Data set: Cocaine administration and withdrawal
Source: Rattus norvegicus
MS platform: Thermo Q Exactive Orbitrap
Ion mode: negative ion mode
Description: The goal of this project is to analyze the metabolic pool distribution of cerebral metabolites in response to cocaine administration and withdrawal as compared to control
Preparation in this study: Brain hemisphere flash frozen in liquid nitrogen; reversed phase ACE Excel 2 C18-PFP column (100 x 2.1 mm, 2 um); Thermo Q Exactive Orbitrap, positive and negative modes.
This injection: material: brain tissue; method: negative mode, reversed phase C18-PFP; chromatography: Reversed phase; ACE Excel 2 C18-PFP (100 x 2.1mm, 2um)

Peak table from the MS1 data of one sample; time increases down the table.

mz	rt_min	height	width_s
886.5	5.22	1.5e4	2
433.2	5.22	1.5e4	2
527.0	5.22	1.5e4	2
860.6	5.22	1.4e4	3
570.5	5.22	1.3e4	2
939.3	5.22	1.2e4	4
719.6	5.22	1.2e4	4
985.2	5.22	1.2e4	5
322.5	5.22	1.2e4	3
920.4	5.22	1.2e4	6
559.1	5.22	1.0e4	2
945.3	5.22	1.0e4	2
616.4	5.22	9.8e3	5
652.4	5.22	9.8e3	5
962.6	5.22	9.0e3	8
688.6	5.22	9.0e3	4
907.0	5.22	8.9e3	4
738.6	5.22	8.9e3	7
558.2	5.22	7.3e3	6
597.1	5.22	7.2e3	5
804.2	5.22	6.8e3	4
450.7	5.22	3.4e4	1
381.2	5.22	3.0e4	4
473.4	5.22	2.4e4	4
272.2	5.22	1.7e4	2
821.7	5.22	1.7e4	3
849.5	5.22	1.4e4	6
238.2	5.22	1.4e4	4
405.2	5.22	1.3e4	3
637.2	5.22	1.1e4	3
865.3	5.22	1.0e4	4
423.5	5.22	1.0e4	3
808.6	5.22	9.9e3	3
680.3	5.22	9.4e3	3
522.5	5.22	9.1e3	5
745.6	5.22	9.0e3	4
676.9	5.22	9.0e3	3
692.3	5.22	8.8e3	4
749.3	5.22	8.5e3	4
164.2	5.22	7.8e3	4
716.4	5.22	7.7e3	9
521.4	5.22	7.1e3	6
368.4	5.22	6.6e3	8
502.4	5.23	3.9e4	2
663.2	5.23	3.7e4	1
167.1	5.23	2.8e4	2
328.4	5.23	2.6e4	2
898.3	5.23	2.5e4	2
979.3	5.23	2.4e4	3
391.3	5.23	2.4e4	4
936.3	5.23	2.3e4	3
451.3	5.23	2.0e4	3
294.2	5.23	1.9e4	2
686.3	5.23	1.9e4	2
916.4	5.23	1.9e4	3
511.5	5.23	1.9e4	2
672.5	5.23	1.8e4	3
475.4	5.23	1.8e4	3
833.5	5.23	1.8e4	2
420.3	5.23	1.8e4	2
536.4	5.23	1.7e4	3
649.9	5.23	1.6e4	2
677.8	5.23	1.4e4	2
660.2	5.23	1.3e4	2
430.2	5.23	1.3e4	3
994.8	5.23	1.2e4	2
585.6	5.23	1.2e4	3
589.7	5.23	1.1e4	3
848.4	5.23	1.1e4	3
592.7	5.23	1.1e4	3
713.2	5.23	1.0e4	2
827.8	5.23	9.9e3	4
739.4	5.23	9.4e3	5
638.6	5.23	9.0e3	4
840.9	5.23	9.0e3	3
549.3	5.23	8.9e3	4
911.2	5.23	8.7e3	4
516.3	5.23	8.2e3	3
165.1	5.23	7.6e3	3
538.2	5.23	7.0e3	4
411.1	5.24	2.6e4	2
714.4	5.24	2.6e4	4
417.1	5.24	2.5e4	4
536.8	5.24	2.2e4	2
497.1	5.24	2.0e4	2
931.0	5.24	2.0e4	3
522.9	5.24	1.9e4	2
205.2	5.24	1.9e4	2
589.3	5.24	1.6e4	3
177.1	5.24	1.6e4	1
546.8	5.24	1.5e4	2
476.2	5.24	1.5e4	3
913.2	5.24	1.4e4	2
460.3	5.24	1.4e4	6
879.2	5.24	1.4e4	3
472.5	5.24	1.3e4	4
970.5	5.24	1.3e4	3
671.4	5.24	1.3e4	5
158.2	5.24	1.2e4	4
836.3	5.24	1.2e4	6
609.2	5.24	1.1e4	5
576.3	5.24	1.1e4	5
773.7	5.24	1.1e4	2
654.5	5.24	1.0e4	3
657.9	5.24	9.5e3	3
730.6	5.24	8.8e3	2
376.4	5.24	8.2e3	1
508.6	5.24	8.0e3	5
231.2	5.24	7.6e3	5
439.4	5.25	3.5e4	2
425.2	5.25	3.1e4	3
374.0	5.25	2.9e4	4
321.3	5.25	2.4e4	2
972.1	5.25	2.3e4	4
319.2	5.25	2.3e4	2
304.5	5.25	2.2e4	3
655.7	5.25	2.0e4	3
367.3	5.25	1.9e4	3
465.1	5.25	1.9e4	3
488.4	5.25	1.8e4	3
513.3	5.25	1.7e4	2
842.7	5.25	1.2e4	3
608.5	5.25	1.2e4	2
960.4	5.25	9.5e3	2
409.8	5.25	8.8e3	4
948.2	5.25	5.5e3	3
293.2	5.25	3.8e4	2
415.1	5.25	3.0e4	6
388.2	5.25	2.5e4	5
711.9	5.25	1.8e4	4
394.2	5.25	1.8e4	2
798.8	5.25	1.7e4	2
659.2	5.25	1.6e4	2
489.2	5.25	1.5e4	2
476.6	5.25	1.5e4	2
341.4	5.25	1.5e4	1
687.0	5.25	1.5e4	4
669.2	5.25	1.2e4	5
567.4	5.25	9.0e3	4
976.0	5.25	7.4e3	4
384.3	5.26	2.1e4	3
278.3	5.26	1.6e4	2
295.5	5.26	1.6e4	4
899.4	5.26	1.4e4	2
423.3	5.26	1.3e4	4
436.4	5.26	1.1e4	4
452.4	5.26	1.0e4	3
924.2	5.26	9.2e3	8
906.1	5.26	8.9e3	2
831.4	5.26	8.9e3	7
501.3	5.26	7.8e3	5
318.4	5.26	7.4e3	4
999.7	5.26	6.5e3	3
474.3	5.26	6.5e3	5
630.5	5.27	3.3e4	2
359.4	5.27	3.2e4	3
321.0	5.27	3.1e4	2
383.1	5.27	2.9e4	2
811.5	5.27	1.9e4	2
958.3	5.27	1.2e4	5
960.9	5.27	1.1e4	2
878.7	5.27	1.0e4	2
323.3	5.27	9.5e3	6
665.4	5.27	9.2e3	3
566.5	5.27	8.3e3	5
550.0	5.27	8.2e3	4
709.4	5.27	7.9e3	2
854.2	5.27	7.7e3	4
109.0	5.27	7.6e3	4
742.8	5.27	7.1e3	3
363.3	5.27	6.2e3	3
396.0	5.27	2.9e4	1
309.3	5.27	2.4e4	2
643.3	5.27	1.8e4	2
728.7	5.27	1.7e4	1
900.7	5.27	1.5e4	3
748.4	5.27	1.4e4	2
662.6	5.27	1.3e4	2
424.3	5.27	1.2e4	3
717.6	5.27	1.1e4	3
676.8	5.27	1.0e4	3
776.8	5.27	8.6e3	5
531.1	5.27	7.6e3	3
623.1	5.27	7.3e3	2
645.5	5.28	2.8e4	6
269.3	5.28	2.8e4	3
287.2	5.28	2.6e4	2
904.6	5.28	2.2e4	4
375.2	5.28	2.1e4	5
368.9	5.28	1.7e4	4
851.5	5.28	1.3e4	4
908.1	5.28	9.9e3	4
856.1	5.28	9.6e3	2
492.3	5.28	9.1e3	3
814.2	5.28	8.4e3	2
191.2	5.28	5.7e3	8
291.3	5.28	3.8e4	3
929.7	5.28	3.1e4	2
518.4	5.28	2.9e4	2
863.3	5.28	2.2e4	4
